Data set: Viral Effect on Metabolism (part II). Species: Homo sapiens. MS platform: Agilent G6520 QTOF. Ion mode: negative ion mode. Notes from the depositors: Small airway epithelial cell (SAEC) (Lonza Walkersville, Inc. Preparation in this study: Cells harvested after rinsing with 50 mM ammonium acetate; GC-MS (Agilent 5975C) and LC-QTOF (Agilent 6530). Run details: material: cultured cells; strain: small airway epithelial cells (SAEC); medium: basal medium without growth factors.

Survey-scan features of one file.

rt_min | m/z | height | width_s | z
17.88 | 418.253 | 9.8e2 | 41 | -
17.91 | 742.067 | 1.1e3 | 13 | -
17.91 | 297.200 | 1.1e3 | 16 | -
17.94 | 601.006 | 2.2e3 | 10 | -
17.94 | 233.924 | 9.9e2 | 24 | -
17.96 | 336.895 | 1.4e3 | 21 | -
17.96 | 616.981 | 1.1e3 | 11 | -
17.96 | 255.025 | 1.1e3 | 13 | -
17.98 | 297.203 | 9.3e2 | 6 | -
17.99 | 263.039 | 1.3e3 | 13 | -
17.99 | 402.993 | 1.1e3 | 12 | -
18.01 | 489.280 | 1.6e3 | 21 | -
18.01 | 475.302 | 1.2e3 | 15 | -
18.01 | 565.322 | 1.0e3 | 46 | -
18.01 | 176.980 | 9.8e2 | 35 | -
18.01 | 436.283 | 9.7e2 | 12 | -
18.01 | 415.279 | 9.1e2 | 81 | -
18.03 | 450.313 | 1.9e3 | 56 | -
18.03 | 198.955 | 1.1e3 | 49 | -
18.03 | 78.043 | 1.1e3 | 9 | -
18.08 | 591.335 | 1.4e3 | 339 | -
18.08 | 448.271 | 1.4e3 | 361 | -
18.08 | 134.971 | 1.1e3 | 64 | -
18.09 | 186.993 | 1.3e3 | 29 | -
18.09 | 196.994 | 1.2e3 | 39 | -
18.09 | 116.071 | 1.0e3 | 44 | -
18.09 | 253.070 | 1.0e3 | 7 | -
18.11 | 600.379 | 1.1e3 | 49 | -
18.11 | 417.271 | 1.0e3 | 47 | -
18.13 | 184.985 | 1.6e3 | 11 | -
18.13 | 297.202 | 1.1e3 | 22 | -
18.14 | 474.286 | 9.8e2 | 17 | -
18.14 | 431.276 | 9.5e2 | 22 | -
18.14 | 85.030 | 9.1e2 | 4 | -
18.16 | 129.019 | 2.2e3 | 10 | -
18.18 | 156.951 | 1.7e3 | 10 | -
18.18 | 499.271 | 1.0e3 | 8 | -
18.19 | 463.285 | 1.6e3 | 11 | -
18.23 | 419.269 | 1.1e3 | 8 | -
18.24 | 253.066 | 1.0e3 | 8 | -
18.26 | 475.298 | 1.2e3 | 44 | -
18.26 | 608.383 | 1.1e3 | 48 | -
18.28 | 220.885 | 1.3e3 | 12 | -
18.29 | 257.925 | 1.0e3 | 19 | -
18.29 | 116.999 | 9.7e2 | 43 | -
18.33 | 168.989 | 1.2e3 | 10 | -
18.33 | 423.991 | 1.0e3 | 11 | -
18.34 | 477.332 | 1.1e3 | 21 | -
18.36 | 417.272 | 1.2e3 | 60 | -
18.38 | 134.972 | 1.3e3 | 22 | -
18.38 | 263.036 | 1.2e3 | 28 | -
18.38 | 445.289 | 9.9e2 | 14 | -
18.39 | 463.286 | 1.6e3 | 9 | -
18.39 | 487.280 | 1.5e3 | 212 | -
18.41 | 499.280 | 9.9e2 | 15 | -
18.41 | 406.245 | 9.3e2 | 26 | -
18.41 | 418.248 | 9.2e2 | 12 | -
18.43 | 463.293 | 1.6e3 | 9 | -
18.44 | 365.231 | 1.6e3 | 55 | -
18.46 | 624.406 | 1.1e3 | 223 | -
18.46 | 608.382 | 1.0e3 | 42 | -
18.46 | 253.071 | 1.0e3 | 32 | -
18.48 | 276.222 | 1.7e3 | 96 | -
18.48 | 409.278 | 1.1e3 | 18 | -
18.49 | 461.287 | 1.8e3 | 61 | 1
18.49 | 188.939 | 1.4e3 | 90 | -
18.49 | 202.054 | 1.0e3 | 25 | -
18.49 | 404.230 | 9.0e2 | 13 | -
18.51 | 375.179 | 1.2e3 | 89 | -
18.51 | 234.924 | 9.9e2 | 23 | -
18.51 | 176.981 | 9.2e2 | 21 | -
18.53 | 175.163 | 1.3e3 | 20 | -
18.53 | 477.326 | 1.1e3 | 8 | -
18.53 | 176.930 | 1.1e3 | 76 | -
18.53 | 445.284 | 9.3e2 | 21 | -
18.56 | 489.272 | 1.6e3 | 7 | -
18.58 | 583.345 | 1.4e3 | 57 | -
18.58 | 233.926 | 1.2e3 | 16 | -
18.58 | 419.268 | 1.0e3 | 16 | -
18.58 | 957.968 | 1.0e3 | 18 | -
18.59 | 424.974 | 1.7e3 | 11 | -
18.59 | 384.000 | 1.5e3 | 11 | -
18.59 | 186.992 | 1.3e3 | 29 | -
18.59 | 220.887 | 1.2e3 | 116 | -
18.59 | 440.949 | 1.1e3 | 10 | -
18.59 | 418.254 | 9.4e2 | 23 | -
18.59 | 419.275 | 9.1e2 | 19 | -
18.61 | 463.284 | 1.5e3 | 28 | -
18.61 | 297.200 | 1.1e3 | 8 | -
18.63 | 255.026 | 9.7e2 | 16 | -
18.64 | 487.284 | 1.0e3 | 8 | -
18.66 | 489.279 | 1.5e3 | 9 | -
18.66 | 583.340 | 1.5e3 | 33 | -
18.68 | 881.025 | 1.3e3 | 340 | -
18.69 | 463.295 | 1.5e3 | 16 | -
18.69 | 391.248 | 1.4e3 | 6 | -
18.71 | 408.009 | 1.3e3 | 9 | -
18.71 | 158.925 | 1.2e3 | 11 | -
18.71 | 463.019 | 1.2e3 | 12 | -
18.71 | 474.281 | 9.1e2 | 22 | -
18.73 | 503.997 | 2.4e3 | 11 | 1
18.73 | 469.984 | 1.8e3 | 12 | -
18.73 | 436.054 | 1.1e3 | 8 | -
18.74 | 346.056 | 2.6e3 | 12 | -
18.74 | 440.039 | 1.5e3 | 13 | -
18.74 | 525.974 | 1.1e3 | 11 | -
18.81 | 196.992 | 1.1e3 | 8 | -
18.83 | 249.020 | 2.3e3 | 14 | -
18.83 | 171.138 | 1.7e3 | 140 | -
18.84 | 196.996 | 1.3e3 | 7 | -
18.84 | 337.235 | 1.1e3 | 49 | -
18.86 | 461.282 | 1.3e3 | 6 | -
18.86 | 414.252 | 1.0e3 | 131 | -
18.86 | 359.200 | 9.3e2 | 58 | -
18.88 | 365.232 | 1.6e3 | 26 | -
18.89 | 198.953 | 1.3e3 | 13 | -
18.89 | 275.105 | 1.2e3 | 23 | -
18.89 | 418.248 | 1.0e3 | 16 | -
18.91 | 291.215 | 1.0e3 | 41 | -
18.93 | 259.922 | 9.3e2 | 12 | -
18.94 | 419.276 | 1.1e3 | 8 | -
18.98 | 249.023 | 2.3e3 | 36 | -
18.98 | 209.069 | 1.4e3 | 82 | -
18.98 | 192.069 | 1.3e3 | 34 | -
18.99 | 297.204 | 1.2e3 | 9 | -
18.99 | 477.330 | 1.2e3 | 16 | -
19.01 | 499.277 | 1.1e3 | 71 | -
19.03 | 375.182 | 9.3e2 | 11 | -
19.04 | 375.178 | 1.1e3 | 44 | -
19.04 | 475.295 | 1.1e3 | 23 | -
19.06 | 609.352 | 1.5e3 | 308 | -
19.06 | 489.282 | 1.5e3 | 12 | -
19.06 | 391.251 | 1.2e3 | 21 | -
19.09 | 186.989 | 1.2e3 | 7 | -
19.09 | 445.286 | 9.3e2 | 25 | -
19.13 | 409.279 | 1.3e3 | 179 | -
19.13 | 347.212 | 1.1e3 | 38 | -
19.13 | 418.249 | 1.0e3 | 29 | -
19.13 | 474.277 | 9.7e2 | 11 | -
19.13 | 608.383 | 9.6e2 | 56 | -
19.14 | 176.978 | 9.4e2 | 9 | -
19.16 | 450.315 | 1.8e3 | 64 | -
19.16 | 234.921 | 1.0e3 | 9 | -
19.18 | 404.227 | 9.5e2 | 14 | -
19.21 | 463.288 | 1.7e3 | 53 | -
19.21 | 380.002 | 1.5e3 | 11 | -
19.21 | 208.932 | 1.1e3 | 13 | -
19.23 | 216.051 | 1.8e3 | 10 | -
19.23 | 196.061 | 9.4e2 | 7 | -
19.24 | 364.025 | 1.0e3 | 11 | -
19.26 | 369.000 | 1.3e3 | 11 | -
19.26 | 172.062 | 1.2e3 | 11 | -
19.28 | 241.216 | 1.1e3 | 98 | -
19.28 | 220.890 | 9.8e2 | 10 | -
19.29 | 419.269 | 9.4e2 | 35 | -
19.31 | 423.277 | 1.7e3 | 111 | -
19.31 | 253.069 | 1.1e3 | 15 | -
19.31 | 198.954 | 1.0e3 | 24 | -
19.33 | 360.971 | 1.3e3 | 11 | -
19.33 | 134.971 | 1.1e3 | 46 | -
19.34 | 304.167 | 9.1e2 | 11 | -
19.36 | 461.285 | 1.6e3 | 28 | -
19.38 | 297.201 | 1.3e3 | 43 | -
19.41 | 477.334 | 1.0e3 | 11 | -
19.43 | 417.269 | 1.0e3 | 40 | -
19.43 | 565.320 | 1.0e3 | 67 | -
19.44 | 475.299 | 1.2e3 | 89 | -
19.44 | 257.924 | 1.1e3 | 62 | -
19.46 | 365.230 | 1.7e3 | 15 | -
19.46 | 312.985 | 9.1e2 | 59 | -
19.48 | 192.069 | 1.0e3 | 43 | -
19.49 | 137.936 | 9.4e2 | 109 | -
19.51 | 479.974 | 1.4e3 | 12 | -
19.53 | 359.200 | 1.1e3 | 50 | -
19.54 | 423.278 | 1.4e3 | 12 | -
19.56 | 403.554 | 2.4e3 | 12 | 1
19.56 | 391.250 | 1.4e3 | 102 | -
19.58 | 234.922 | 1.3e3 | 19 | -
19.58 | 479.969 | 1.1e3 | 10 | -
19.58 | 253.066 | 1.1e3 | 9 | -
19.59 | 325.019 | 1.2e3 | 61 | -
19.59 | 196.993 | 1.2e3 | 43 | -
19.63 | 423.275 | 1.7e3 | 116 | -
19.64 | 489.277 | 1.6e3 | 35 | -
19.66 | 473.280 | 2.4e3 | 192 | -
19.68 | 338.991 | 2.8e3 | 8 | -
19.68 | 423.278 | 1.5e3 | 7 | -
19.68 | 132.997 | 1.2e3 | 121 | -
19.68 | 347.212 | 1.2e3 | 72 | -
19.68 | 186.973 | 1.1e3 | 8 | -
19.68 | 291.214 | 9.8e2 | 45 | -
19.71 | 624.406 | 1.1e3 | 119 | -
19.73 | 253.071 | 9.9e2 | 19 | -
19.73 | 418.253 | 9.3e2 | 19 | -
19.74 | 477.329 | 1.0e3 | 16 | -
19.76 | 461.288 | 1.6e3 | 20 | -
19.76 | 196.994 | 1.0e3 | 16 | -
19.78 | 490.299 | 9.7e2 | 8 | -
19.79 | 134.971 | 1.3e3 | 40 | -
19.79 | 477.333 | 1.0e3 | 23 | -
19.79 | 259.920 | 1.0e3 | 54 | -
19.81 | 276.222 | 2.1e3 | 94 | -
19.81 | 310.901 | 1.6e3 | 61 | -
19.81 | 489.277 | 1.4e3 | 18 | -
19.81 | 338.987 | 1.1e3 | 11 | -
19.81 | 263.037 | 1.1e3 | 46 | -
19.81 | 419.276 | 1.1e3 | 5 | -
19.83 | 477.324 | 9.6e2 | 8 | -
19.84 | 459.310 | 1.9e3 | 216 | -
19.86 | 210.917 | 2.2e3 | 106 | -
19.86 | 297.201 | 1.2e3 | 143 | -
19.86 | 253.072 | 1.1e3 | 6 | -
19.88 | 365.239 | 1.5e3 | 6 | -
19.88 | 186.979 | 1.3e3 | 18 | -
19.88 | 274.879 | 9.1e2 | 16 | -
19.89 | 481.976 | 2.4e3 | 12 | -
19.89 | 418.250 | 1.1e3 | 47 | -
19.91 | 744.083 | 9.7e2 | 10 | -
19.93 | 255.024 | 9.6e2 | 136 | -
19.96 | 375.180 | 1.0e3 | 45 | -
19.96 | 253.069 | 9.5e2 | 14 | -
20.01 | 450.315 | 1.9e3 | 47 | -
20.01 | 365.231 | 1.5e3 | 26 | -
20.01 | 143.107 | 1.3e3 | 46 | -
20.03 | 318.261 | 2.3e3 | 321 | -
20.03 | 352.856 | 9.7e2 | 26 | -
20.04 | 176.930 | 1.5e3 | 113 | -
20.06 | 504.938 | 1.5e3 | 12 | -
20.08 | 565.322 | 9.2e2 | 102 | -
20.09 | 463.968 | 1.1e3 | 11 | -
20.11 | 583.350 | 1.1e3 | 7 | -
20.11 | 605.997 | 1.0e3 | 32 | -
20.11 | 409.274 | 9.8e2 | 8 | -
20.11 | 592.331 | 9.1e2 | 180 | -
20.14 | 338.992 | 1.8e3 | 9 | -
20.14 | 235.181 | 1.1e3 | 78 | -
20.16 | 134.047 | 1.1e3 | 12 | -
20.16 | 477.325 | 9.8e2 | 10 | -
20.18 | 419.275 | 1.2e3 | 25 | -
20.18 | 176.980 | 9.9e2 | 27 | -
20.19 | 549.945 | 1.9e3 | 15 | 1
20.19 | 284.267 | 1.7e3 | 183 | -
20.19 | 310.903 | 1.4e3 | 11 | -
20.19 | 325.017 | 1.1e3 | 9 | -
20.19 | 263.474 | 9.7e2 | 14 | -
20.21 | 587.970 | 1.3e3 | 17 | -
20.21 | 583.341 | 1.2e3 | 24 | -
20.21 | 158.926 | 9.0e2 | 19 | -
20.23 | 247.055 | 2.8e3 | 168 | -
20.23 | 565.926 | 1.7e3 | 14 | -
20.23 | 516.020 | 1.2e3 | 15 | -
20.24 | 278.152 | 9.3e2 | 15 | -
20.29 | 186.980 | 1.5e3 | 28 | -
20.29 | 233.926 | 1.5e3 | 6 | -
20.31 | 489.276 | 1.3e3 | 10 | -
20.31 | 132.997 | 1.1e3 | 53 | -
20.34 | 234.922 | 1.5e3 | 56 | -
20.36 | 463.292 | 1.6e3 | 28 | -
20.36 | 209.068 | 1.4e3 | 78 | -
20.36 | 271.028 | 9.4e2 | 11 | -
20.38 | 116.072 | 1.2e3 | 50 | -
20.38 | 330.997 | 9.2e2 | 56 | -
20.39 | 227.202 | 1.8e3 | 8 | -
20.39 | 1041.040 | 1.7e3 | 4 | -
20.39 | 253.217 | 1.7e3 | 14 | -
20.39 | 364.237 | 1.6e3 | 142 | -
20.39 | 281.247 | 1.3e3 | 13 | -
20.39 | 337.233 | 1.3e3 | 23 | -
20.39 | 214.912 | 1.2e3 | 45 | -
20.39 | 241.217 | 1.1e3 | 60 | -
20.44 | 461.291 | 1.3e3 | 5 | -
20.46 | 487.280 | 9.5e2 | 30 | -
20.51 | 347.210 | 1.3e3 | 13 | -
20.51 | 214.915 | 1.2e3 | 17 | -
20.53 | 188.937 | 9.9e2 | 16 | -
20.54 | 175.163 | 1.3e3 | 29 | -
20.54 | 338.894 | 1.0e3 | 59 | -
20.54 | 706.993 | 9.4e2 | 256 | -
20.56 | 263.038 | 1.2e3 | 40 | -
20.58 | 209.070 | 1.4e3 | 28 | -
20.58 | 232.178 | 1.0e3 | 99 | -
20.59 | 198.956 | 1.4e3 | 84 | -
20.59 | 274.881 | 1.0e3 | 32 | -
20.63 | 477.332 | 1.0e3 | 23 | -
20.64 | 365.236 | 1.4e3 | 32 | -
20.64 | 358.878 | 1.0e3 | 59 | -
20.66 | 176.928 | 1.5e3 | 6 | -
20.66 | 270.880 | 1.1e3 | 43 | -
20.68 | 253.071 | 1.3e3 | 42 | -
20.69 | 463.291 | 1.4e3 | 6 | -
20.69 | 325.019 | 1.2e3 | 57 | -
20.69 | 173.078 | 9.2e2 | 18 | -
20.76 | 134.973 | 1.3e3 | 27 | -
20.76 | 375.178 | 9.9e2 | 116 | -
20.81 | 235.181 | 1.0e3 | 45 | -
20.83 | 249.025 | 2.3e3 | 38 | -
20.84 | 176.978 | 1.3e3 | 33 | -
20.84 | 270.882 | 9.5e2 | 19 | -
20.86 | 214.915 | 1.2e3 | 18 | -
20.86 | 489.283 | 1.1e3 | 17 | -
20.89 | 271.083 | 1.2e3 | 25 | 1
20.89 | 188.938 | 1.1e3 | 47 | -
20.93 | 583.343 | 1.2e3 | 58 | -
20.93 | 271.021 | 1.1e3 | 16 | -
20.94 | 196.994 | 1.1e3 | 65 | -
20.96 | 391.249 | 1.2e3 | 15 | -
20.96 | 288.912 | 1.2e3 | 26 | -
20.99 | 209.068 | 1.6e3 | 65 | -
20.99 | 608.381 | 1.1e3 | 158 | -
21.01 | 186.978 | 1.7e3 | 54 | -
21.01 | 477.334 | 1.1e3 | 11 | -
21.06 | 543.957 | 2.4e3 | 14 | 1
21.06 | 175.163 | 1.3e3 | 10 | -
21.06 | 463.286 | 1.2e3 | 4 | -
21.09 | 134.971 | 1.5e3 | 116 | -
21.11 | 254.904 | 9.3e2 | 7 | -
21.13 | 249.022 | 2.1e3 | 9 | -
21.13 | 276.222 | 1.9e3 | 155 | -
21.13 | 442.017 | 1.2e3 | 13 | -
21.14 | 271.024 | 1.1e3 | 21 | -
21.18 | 365.236 | 1.1e3 | 7 | -
21.19 | 1062.019 | 1.1e3 | 112 | -
21.19 | 271.030 | 1.0e3 | 9 | -
21.19 | 356.991 | 9.6e2 | 10 | -
21.21 | 461.290 | 1.5e3 | 39 | -
21.23 | 435.286 | 2.2e3 | 89 | -
21.23 | 463.289 | 1.3e3 | 10 | -
21.23 | 475.301 | 1.2e3 | 39 | -
21.24 | 143.107 | 1.2e3 | 132 | -
21.24 | 391.252 | 1.1e3 | 27 | -
21.28 | 198.952 | 1.4e3 | 10 | -
21.29 | 417.272 | 9.6e2 | 18 | -
21.33 | 198.955 | 1.3e3 | 47 | -
21.34 | 463.293 | 1.3e3 | 5 | -
21.34 | 489.274 | 1.1e3 | 16 | -
21.36 | 167.024 | 1.4e3 | 74 | -
21.36 | 253.067 | 1.1e3 | 6 | -
21.36 | 418.244 | 9.2e2 | 10 | -
21.36 | 205.053 | 9.2e2 | 88 | -
21.38 | 210.921 | 2.3e3 | 8 | -
21.38 | 253.216 | 9.3e2 | 105 | -
21.38 | 391.247 | 9.1e2 | 17 | -
21.43 | 325.018 | 9.6e2 | 9 | -
21.43 | 271.083 | 9.3e2 | 16 | -
21.46 | 249.023 | 1.9e3 | 25 | -
21.49 | 193.054 | 2.3e3 | 259 | -
21.49 | 214.911 | 1.5e3 | 28 | -
21.49 | 123.033 | 9.9e2 | 59 | -
21.51 | 325.021 | 1.0e3 | 53 | -
21.52 | 249.020 | 2.1e3 | 9 | -
21.54 | 248.972 | 1.5e3 | 74 | -
21.59 | 227.202 | 1.1e3 | 65 | -
21.61 | 398.864 | 9.1e2 | 19 | -
21.64 | 210.918 | 2.8e3 | 99 | -
21.64 | 270.881 | 1.4e3 | 84 | -
21.66 | 232.177 | 9.7e2 | 21 | -
21.66 | 112.985 | 9.5e2 | 10 | -
21.69 | 365.229 | 1.3e3 | 6 | -
21.71 | 293.890 | 1.1e3 | 66 | -
21.74 | 263.037 | 1.3e3 | 111 | -
21.74 | 312.986 | 1.1e3 | 95 | -
21.76 | 198.955 | 1.5e3 | 56 | -
21.77 | 297.026 | 9.8e2 | 38 | -
21.79 | 599.376 | 1.1e3 | 68 | -
21.81 | 196.992 | 9.3e2 | 56 | -
21.81 | 116.997 | 9.3e2 | 10 | -
21.82 | 450.318 | 1.3e3 | 9 | -
21.82 | 132.997 | 1.1e3 | 105 | -
21.82 | 391.247 | 1.1e3 | 72 | -
21.82 | 583.345 | 9.4e2 | 5 | -
21.84 | 168.964 | 1.0e3 | 30 | -
21.87 | 288.913 | 1.4e3 | 12 | -
21.89 | 275.105 | 1.1e3 | 113 | -
21.89 | 365.238 | 1.1e3 | 15 | -
21.91 | 176.978 | 1.1e3 | 58 | -
21.92 | 249.023 | 2.5e3 | 49 | -
21.92 | 423.276 | 1.4e3 | 102 | -
21.92 | 475.300 | 9.6e2 | 44 | -
21.94 | 461.287 | 1.2e3 | 44 | -
21.94 | 489.272 | 1.0e3 | 19 | -
21.94 | 463.286 | 9.7e2 | 15 | -
21.97 | 288.908 | 1.5e3 | 8 | -
21.97 | 209.069 | 1.3e3 | 35 | -
21.97 | 380.901 | 1.2e3 | 92 | -
21.99 | 195.034 | 1.3e3 | 31 | -
22.04 | 259.920 | 1.7e3 | 29 | -
22.06 | 473.275 | 1.7e3 | 13 | 1
22.06 | 271.080 | 1.0e3 | 17 | -
22.06 | 330.995 | 1.0e3 | 37 | -
22.07 | 173.077 | 1.1e3 | 6 | -
22.09 | 196.907 | 1.1e3 | 7 | -
22.09 | 253.068 | 1.1e3 | 15 | -
22.11 | 364.888 | 9.2e2 | 32 | -
22.12 | 175.162 | 1.2e3 | 11 | -
22.14 | 186.976 | 2.1e3 | 25 | -
22.16 | 419.270 | 9.7e2 | 20 | -
22.17 | 294.889 | 1.2e3 | 31 | -
22.21 | 255.025 | 1.1e3 | 51 | -
22.22 | 260.922 | 1.2e3 | 8 | -
22.24 | 450.313 | 1.3e3 | 88 | -
